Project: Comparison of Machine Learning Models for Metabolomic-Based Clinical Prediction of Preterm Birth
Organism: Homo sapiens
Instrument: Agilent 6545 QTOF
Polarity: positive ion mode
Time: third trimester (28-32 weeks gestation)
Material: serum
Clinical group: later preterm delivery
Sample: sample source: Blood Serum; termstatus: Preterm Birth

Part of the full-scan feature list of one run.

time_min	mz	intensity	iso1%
6.41	265.140	1.2e3	-
6.41	609.344	6.3e2	-
6.42	727.443	9.4e2	-
6.42	255.192	1.7e3	-
6.42	279.156	1.1e3	-
6.42	265.103	9.6e2	-
6.42	285.130	8.9e2	-
6.43	337.161	2.3e3	23
6.43	299.182	6.8e2	-
6.44	134.096	1.8e3	-
6.44	144.138	1.7e3	-
6.44	252.123	1.6e3	-
6.44	293.135	2.5e3	15
6.44	293.195	1.1e3	-
6.45	122.096	1.2e3	-
6.46	243.156	2.1e3	15
6.46	397.229	1.5e3	33
6.46	195.099	1.4e3	-
6.46	251.125	1.2e3	-
6.46	390.253	1.2e3	-
6.46	297.166	6.1e2	-
6.47	329.156	1.5e3	17
6.47	192.107	6.5e2	-
6.47	341.192	9.4e2	-
6.48	279.119	9.6e2	-
6.48	275.087	7.0e2	-
6.48	433.275	2.0e3	-
6.48	246.242	1.4e3	-
6.48	241.104	1.2e3	-
6.48	250.141	7.7e2	-
6.49	241.177	9.3e2	-
6.51	419.243	1.2e3	47
6.52	238.177	3.8e3	14
6.52	214.143	1.4e3	-
6.53	302.031	1.9e3	-
6.53	159.117	6.5e2	-
6.53	216.196	5.2e2	-
6.53	219.174	5.2e2	-
6.53	477.302	3.1e3	24
6.53	304.028	1.1e3	-
